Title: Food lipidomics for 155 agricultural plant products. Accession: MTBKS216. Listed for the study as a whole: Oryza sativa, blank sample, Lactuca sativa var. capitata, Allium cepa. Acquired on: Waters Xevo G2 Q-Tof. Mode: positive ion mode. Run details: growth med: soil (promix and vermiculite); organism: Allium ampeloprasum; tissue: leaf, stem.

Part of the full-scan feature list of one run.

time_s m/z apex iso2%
571 921.639 5.0e2 -
571 688.504 4.0e2 -
571 770.767 5.9e2 -
571 338.341 4.4e2 -
571 167.037 4.2e2 -
571 118.085 4.0e2 -
571 908.843 3.1e2 -
571 1150.024 3.9e2 -
572 830.785 6.0e2 -
572 909.833 4.2e2 -
572 714.500 5.4e2 -
572 690.503 4.7e2 -
572 892.558 3.4e2 -
572 1038.982 3.2e2 -
573 170.129 9.5e2 -
573 689.505 3.4e2 -
573 688.488 3.3e2 -
573 871.588 1.4e3 -
573 956.876 1.1e3 -
573 782.574 6.0e2 -
573 894.531 3.7e2 -
573 997.885 3.6e2 -
573 1425.421 2.8e2 -
574 1150.006 4.9e2 -
574 716.519 3.1e2 -
574 170.132 7.1e2 -
574 338.339 5.5e2 -
574 279.158 4.5e2 -
574 1148.974 3.3e2 -
574 871.565 7.9e2 -
574 894.550 3.7e2 -
575 1008.909 4.7e2 -
575 118.088 3.4e2 -
575 1008.892 3.2e2 -
575 783.586 3.1e2 -
575 279.155 3.3e2 -
575 167.033 3.2e2 -
575 930.846 4.9e2 -
575 199.172 3.9e2 -
575 872.614 3.4e2 -
575 1048.920 2.8e2 -
576 147.932 1.1e3 -
576 392.289 4.0e2 -
576 892.527 3.2e2 -
576 957.865 8.5e2 -
576 536.434 7.0e2 -
576 1048.938 4.2e2 -
576 873.581 3.7e2 -
576 411.392 2.8e2 -
577 894.555 5.0e2 -
577 1040.018 4.2e2 -
577 118.083 3.1e2 -
577 171.149 4.0e2 -
577 1095.764 3.9e2 -
577 688.498 4.0e2 -
577 449.329 5.7e2 -
578 1007.915 1.1e3 -
578 167.035 4.9e2 -
578 170.136 3.9e2 -
578 139.122 2.9e2 -
578 207.158 2.7e2 -
578 537.437 4.6e2 -
578 990.917 4.4e2 -
578 1061.920 3.0e2 -
578 764.783 1.3e3 -
578 899.832 6.6e2 -
578 758.581 5.3e2 -
578 1049.907 4.7e2 -
578 1038.996 4.3e2 -
578 392.298 4.1e2 -
578 712.504 3.2e2 -
579 949.893 1.3e3 -
579 782.584 6.1e2 -
579 872.584 1.2e3 -
579 188.959 9.4e2 -
579 769.752 8.6e2 -
579 338.342 3.3e2 -
579 759.565 5.1e2 -
579 129.103 3.8e2 -
579 953.855 3.2e2 -
580 170.128 1.0e3 -
580 871.582 9.0e2 -
580 989.921 6.6e2 -
580 1040.010 4.8e2 -
580 690.501 4.1e2 -
580 714.492 5.9e2 -
580 863.762 4.5e2 -
580 901.833 3.6e2 -
580 171.152 3.2e2 -
580 845.816 2.9e2 -
581 765.777 6.5e2 -
581 907.539 4.1e2 -
581 844.798 4.0e2 -
581 241.203 3.6e2 -
581 951.701 3.1e2 -
581 880.820 3.0e2 -
581 1061.896 8.1e2 -
581 861.808 5.0e2 -
581 881.839 3.4e2 -
581 809.771 3.3e2 -
582 864.782 9.8e2 -
582 900.848 1.2e3 -
582 1061.927 7.4e2 -
582 808.801 4.5e2 -
582 747.611 4.2e2 -
583 947.688 7.7e2 -
583 613.551 4.0e2 -
583 951.676 3.4e2 -
583 895.538 2.8e2 -
584 170.129 7.1e2 -
584 1062.909 6.6e2 -
584 279.163 4.1e2 -
584 630.601 3.8e2 -
584 1110.740 3.2e2 -
585 809.785 4.4e2 -
585 861.803 3.5e2 -
585 782.566 4.8e2 -
585 188.204 3.6e2 -
585 118.086 3.4e2 -
586 982.880 1.1e3 -
586 690.479 4.6e2 -
586 808.788 3.1e2 -
586 170.132 8.8e2 -
586 338.345 6.5e2 -
586 536.427 6.3e2 -
586 695.461 2.8e2 -
586 190.959 7.7e2 -
586 894.542 5.0e2 -
586 129.103 3.2e2 -
586 758.541 3.1e2 -
586 171.156 2.7e2 -
587 111.089 3.6e2 -
587 983.894 5.7e2 -
587 982.905 5.6e2 -
587 171.148 4.0e2 -
587 873.572 3.2e2 -
587 758.559 3.4e2 -
587 908.526 3.4e2 -
587 713.490 2.8e2 -
587 149.027 6.8e2 -
587 688.493 5.6e2 -
587 279.159 3.8e2 -
587 199.171 3.4e2 -
587 691.502 3.3e2 -
587 716.540 2.9e2 -
588 714.493 7.1e2 -
588 188.956 5.9e2 -
588 1428.982 3.6e2 -
588 690.510 7.2e2 -
588 1038.984 3.1e2 -
588 872.564 7.5e2 -
588 1259.318 4.3e2 -
588 784.570 3.0e2 -
588 621.660 9.6e2 -
588 846.812 3.7e2 -
589 982.870 3.2e2 -
589 392.294 3.2e2 -
589 782.576 4.1e2 -
589 932.851 2.9e2 -
589 190.957 7.1e2 -
589 793.830 3.4e2 -
589 784.553 2.9e2 -
589 149.933 1.0e3 -
589 622.658 5.5e2 -
589 775.786 5.0e2 -
590 714.503 7.2e2 -
590 758.575 6.5e2 -
590 907.855 2.8e2 -
590 691.529 2.7e2 -
590 621.649 1.0e3 -
590 717.431 3.5e2 -
590 190.960 9.2e2 -
590 871.587 8.9e2 -
590 397.387 7.3e2 -
591 784.587 3.0e2 -
591 893.528 5.3e2 -
591 713.488 3.5e2 -
591 833.821 3.5e2 -
591 392.286 4.3e2 -
591 1039.991 3.4e2 -
591 764.781 3.3e2 -
592 338.341 5.0e2 -
592 782.562 3.9e2 -
592 171.151 3.4e2 -
592 747.759 2.7e2 -
592 279.160 4.5e2 -
592 783.557 3.7e2 -
592 207.159 2.9e2 -
593 903.792 5.9e2 -
593 932.867 4.8e2 -
593 912.816 3.2e2 -
593 989.712 1.4e3 -
593 167.033 4.4e2 -
593 759.565 3.7e2 -
593 537.436 3.5e2 -
594 940.882 1.5e3 -
594 987.715 1.4e3 -
594 988.704 8.6e2 -
594 630.602 5.2e2 -
594 171.148 4.8e2 -
594 397.387 3.4e2 -
595 698.660 6.2e2 -
595 691.514 3.1e2 -
596 682.640 2.7e2 -
597 939.854 1.5e3 -
597 990.717 8.2e2 -
597 613.574 6.4e2 -
597 863.768 4.5e2 -
597 872.839 4.2e2 -
598 871.571 9.3e2 -
598 892.529 4.2e2 -
598 690.515 5.1e2 -
598 783.565 3.3e2 -
598 569.574 3.3e2 -
598 784.569 2.8e2 -
598 188.958 7.0e2 -
598 988.722 5.9e2 -
598 758.571 5.0e2 -
598 551.545 4.6e2 -
598 568.591 3.2e2 -
599 838.830 6.9e2 -
599 866.838 3.2e2 -
599 111.093 3.4e2 -
599 207.154 3.4e2 -
599 949.698 7.6e2 -
599 190.956 7.5e2 -
599 861.827 3.1e2 -
600 551.552 5.9e2 -
600 129.103 4.4e2 -
600 939.871 5.4e2 -
600 714.515 4.7e2 -
600 170.128 8.5e2 -
600 950.705 5.3e2 -
600 837.818 5.3e2 -
600 759.564 5.0e2 -
600 949.659 3.7e2 -
600 241.202 3.4e2 -
600 207.165 2.8e2 -
600 860.838 4.5e2 -
600 716.519 3.6e2 -
600 537.443 3.4e2 -
601 871.572 1.1e3 -
601 887.665 3.3e2 -
601 537.428 3.3e2 -
601 1178.033 1.3e3 -
601 893.551 6.2e2 -
601 147.930 8.1e2 -
601 149.028 6.3e2 -
601 782.556 5.4e2 -
601 688.494 4.6e2 -
601 900.839 4.4e2 -
601 188.960 7.6e2 -
601 714.483 5.2e2 -
601 171.154 3.0e2 -
602 279.155 3.5e2 -
602 111.089 2.8e2 -
602 1190.998 2.7e2 -
602 190.958 7.2e2 -
602 756.546 3.0e2 -
602 798.790 3.9e2 -
603 1058.983 7.3e2 -
603 1178.032 5.9e2 -
604 984.899 8.1e2 -
604 392.287 6.3e2 -
604 984.858 4.6e2 -
604 907.523 3.1e2 -
604 871.580 9.1e2 -
604 873.570 7.2e2 -
604 139.126 2.8e2 -
604 1059.000 6.2e2 -
604 714.492 4.9e2 -
604 1464.193 4.2e2 -
604 693.448 3.5e2 -
604 985.934 3.4e2 -
604 910.826 3.2e2 -
604 129.107 2.9e2 -
604 1177.998 2.8e2 -
604 958.882 2.7e2 -
605 147.934 8.4e2 -
605 427.385 5.2e2 -
605 573.485 2.9e2 -
605 1060.015 4.7e2 -
605 1061.003 3.5e2 -
605 149.024 1.2e3 -
605 690.508 7.8e2 -
605 893.537 5.7e2 -
605 139.120 3.1e2 -
605 1149.891 2.7e2 -
606 149.019 9.4e2 -
606 1191.020 8.6e2 -
606 714.510 4.6e2 -
606 985.904 4.0e2 -
606 207.163 3.5e2 -
606 114.093 3.0e2 -
606 1058.983 5.0e2 -
606 1176.993 3.9e2 -
606 170.130 1.0e3 -
606 976.924 9.1e2 -
606 190.960 5.8e2 -
606 715.517 3.5e2 -
607 188.960 7.0e2 -
607 118.087 6.3e2 -
607 338.343 3.8e2 -
607 392.273 3.0e2 -
607 690.500 7.3e2 -
607 536.445 5.6e2 -
607 279.159 4.9e2 -
608 199.171 3.5e2 -
608 886.812 3.3e2 -
608 391.288 1.3e3 -
608 872.597 2.8e2 -
608 537.441 7.1e2 -
609 714.499 7.2e2 -
609 894.534 3.1e2 -
609 279.151 2.7e2 -
609 796.779 4.7e2 -
609 129.101 4.1e2 -
609 782.572 4.8e2 -
609 888.812 3.4e2 -
610 392.293 4.1e2 -
610 871.570 9.5e2 -
610 976.895 7.4e2 -
610 688.488 7.1e2 -
610 872.618 3.3e2 -
610 797.768 5.3e2 -
610 716.510 3.0e2 -
610 279.165 4.3e2 -
610 796.803 3.7e2 -
610 241.205 3.5e2 -
610 620.607 2.8e2 -
611 129.105 4.1e2 -
611 908.864 4.1e2 -
611 756.564 3.2e2 -
611 907.528 2.8e2 -
611 792.829 2.8e2 -
611 925.690 4.1e2 -
611 1191.978 2.9e2 -
611 149.028 6.4e2 -
611 759.578 3.4e2 -
611 1048.902 2.7e2 -
612 872.583 7.2e2 -
612 977.907 6.4e2 -
612 877.871 5.2e2 -
612 976.925 4.9e2 -
612 118.084 3.2e2 -
612 712.493 2.7e2 -
612 878.872 1.2e3 -
612 991.856 9.4e2 -
612 190.958 8.3e2 -
612 928.693 4.0e2 -
612 1039.701 3.6e2 -
612 784.576 2.7e2 -
612 1178.025 2.7e2 -
612 992.843 6.6e2 -
612 796.761 4.6e2 -
612 898.836 4.4e2 -
613 690.512 5.7e2 -
613 207.156 4.6e2 -
613 927.700 4.0e2 -
613 893.538 6.5e2 -
613 913.878 3.8e2 -
613 129.101 4.5e2 -
613 619.613 8.4e2 -
613 714.512 5.6e2 -
613 888.835 3.3e2 -
613 914.859 3.2e2 -
614 1574.408 4.8e2 -
614 691.521 3.6e2 -
614 977.707 2.8e2 -
614 797.776 4.1e2 -
614 279.156 3.0e2 -
614 130.053 3.0e2 -
614 877.854 5.2e2 -
614 392.289 3.9e2 -
614 878.847 3.9e2 -
614 925.684 3.6e2 -
615 871.572 9.3e2 -
615 872.560 4.8e2 -
615 167.035 3.6e2 -
615 228.196 2.9e2 -
615 241.208 4.4e2 -
615 715.508 3.4e2 -
615 912.871 8.2e2 -
615 952.831 7.5e2 -
616 171.152 3.6e2 -
616 781.548 3.2e2 -
616 886.855 6.0e2 -
616 690.516 5.1e2 -
616 427.378 3.0e2 -
616 893.549 1.0e3 -
616 871.589 8.4e2 -
616 912.853 5.8e2 -
616 783.578 3.9e2 -
617 149.024 9.7e2 -
617 992.857 2.7e2 -
617 894.571 5.2e2 -
617 796.768 3.9e2 -
617 449.335 3.0e2 -
617 170.129 1.3e3 -
617 536.438 6.1e2 -
